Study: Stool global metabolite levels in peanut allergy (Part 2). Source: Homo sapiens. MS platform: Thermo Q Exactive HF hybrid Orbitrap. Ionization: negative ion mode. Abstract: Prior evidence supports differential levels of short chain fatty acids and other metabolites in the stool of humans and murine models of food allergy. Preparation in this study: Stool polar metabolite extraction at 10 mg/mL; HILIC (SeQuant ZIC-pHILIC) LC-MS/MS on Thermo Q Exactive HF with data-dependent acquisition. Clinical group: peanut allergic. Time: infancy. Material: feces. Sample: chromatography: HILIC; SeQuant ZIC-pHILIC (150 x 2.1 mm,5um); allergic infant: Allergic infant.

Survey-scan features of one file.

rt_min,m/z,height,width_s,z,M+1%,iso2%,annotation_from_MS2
12.40,147.0290,5.5e8,17,1,6,1,
12.40,303.0529,5.2e6,13,1,7,3,
12.40,103.0391,2.1e6,14,1,2,-,
12.40,302.0563,1.1e6,13,-,-,-,
12.40,337.0230,9.5e5,16,-,-,-,
12.40,147.4530,6.5e5,15,-,-,-,
12.43,146.9970,5.7e6,15,1,5,-,
12.43,169.0112,1.2e6,17,1,5,-,
12.43,317.0489,6.1e5,14,1,8,-,
12.43,116.9957,5.0e5,8,-,-,-,
12.43,117.0415,5.0e5,11,-,-,-,
12.43,128.9922,3.2e5,12,-,-,-,
12.45,295.0670,7.0e6,18,1,8,9,
12.48,341.1086,4.6e5,21,-,-,-,
12.50,147.0618,3.7e6,7,1,8,-,
12.56,177.0398,1.4e6,17,1,7,-,
12.63,223.0455,3.1e5,16,-,-,-,
12.65,173.0085,2.2e6,11,1,3,-,
12.65,102.0550,8.9e5,35,-,-,-,
12.65,122.0239,5.6e5,14,-,-,-,
12.65,218.0125,3.9e5,13,1,7,-,
12.65,335.0620,3.8e5,16,1,14,-,
12.67,146.9975,6.9e5,6,-,-,-,
12.67,207.0506,4.9e5,13,1,7,-,
12.73,145.0138,5.0e5,13,1,4,-,
12.73,147.0622,3.3e5,6,-,-,-,
12.75,88.0393,3.6e5,140,-,-,-,
12.77,133.0134,1.1e6,10,1,2,-,
12.81,259.0130,1.6e6,22,-,-,-,
12.81,279.0833,4.3e5,12,1,7,3,
12.86,179.0014,3.8e6,14,1,3,2,
12.90,179.0556,3.1e5,17,1,5,-,
12.94,103.0026,1.9e7,14,1,2,-,
13.03,277.0565,4.2e5,13,1,8,-,
13.09,247.0459,1.9e6,13,1,5,1,
13.09,283.0670,3.0e5,14,1,9,-,
13.16,163.0242,9.4e5,21,1,4,-,
13.18,133.0133,2.2e7,14,1,4,1,
13.18,115.0027,5.5e5,12,1,2,-,
13.40,355.0885,6.3e6,16,1,8,2,
13.40,129.9992,5.1e5,17,-,-,-,
13.44,261.0075,8.2e5,19,-,-,-,
13.47,193.0349,2.3e7,38,1,7,1,
13.47,353.0729,2.5e6,17,1,7,-,
13.47,323.0620,5.7e5,19,1,9,1,
13.47,287.0521,3.1e5,16,-,-,-,
13.49,179.0556,1.4e7,16,1,5,1,
13.49,217.0351,1.4e6,12,1,5,2,C8H9O7-
13.53,185.0087,1.9e6,14,1,4,-,
13.53,277.0564,3.1e5,14,1,9,-,
13.53,129.0186,3.1e5,11,1,2,-,
13.55,165.0399,8.9e5,43,1,4,-,
13.55,191.0195,7.1e5,14,1,6,-,
13.55,242.0516,4.1e5,17,1,5,-,
13.60,102.0550,3.3e5,70,-,-,-,
13.62,223.0458,1.5e6,13,1,4,1,
13.62,295.0672,1.1e6,12,1,6,1,
13.65,230.0305,2.2e6,13,1,4,1,
14.31,205.0349,1.8e6,20,1,4,1,
14.31,209.0298,7.6e5,13,1,4,1,
14.40,261.0073,5.6e5,17,1,5,3,
14.51,187.0242,1.3e6,14,1,3,-,
14.59,96.9685,6.8e5,85,-,-,-,
14.61,355.0880,4.1e5,19,-,-,-,
14.70,203.0192,1.2e6,17,1,4,-,
14.78,88.9869,1.8e6,18,-,-,-,
14.81,259.0127,3.6e5,10,1,6,-,
14.95,96.9589,2.5e7,14,1,0,4,
14.95,194.9268,1.7e7,10,1,0,9,
14.95,118.9410,7.7e5,16,-,-,-,
14.95,216.9089,6.5e5,14,-,-,-,
14.97,138.9696,1.6e6,12,1,1,2,
15.03,318.9975,2.7e6,13,1,4,3,
15.07,221.0299,2.1e6,12,1,5,1,
15.14,189.0398,6.5e5,9,1,4,-,
15.20,351.0568,2.6e6,17,1,8,-,
15.29,157.0133,2.7e6,16,1,4,-,
15.29,191.0190,7.0e5,22,1,5,-,
15.31,175.0240,4.8e7,16,1,7,1,
15.35,175.0654,4.5e5,16,-,-,-,
15.57,248.0409,3.3e5,12,1,7,-,
16.77,367.0519,3.8e5,15,1,9,2,
17.57,131.0816,8.3e5,23,-,-,-,
19.13,93.0335,3.8e5,862,-,-,-,
19.29,145.0973,5.7e6,22,1,5,-,
19.37,146.9651,7.6e5,159,-,-,-,
20.33,173.1037,1.6e6,28,1,4,-,
20.41,183.1121,4.8e5,24,-,-,-,
24.72,90.9703,1.1e6,756,-,-,-,
26.27,144.9746,3.3e6,99,1,1,-,
26.29,166.9567,1.5e6,42,1,1,-,
26.31,100.9845,5.8e6,99,1,0,-,
26.31,122.9666,1.3e6,40,1,1,-,
26.33,80.0107,3.0e5,37,-,-,-,
26.35,184.9674,8.3e5,34,-,-,-,
26.35,162.9594,6.8e5,45,-,-,-,
26.35,400.8678,3.7e5,83,1,5,-,
26.37,188.9388,9.5e5,86,1,1,-,
26.37,228.9316,5.3e5,113,-,-,-,
27.04,94.9919,5.0e5,241,-,-,-,
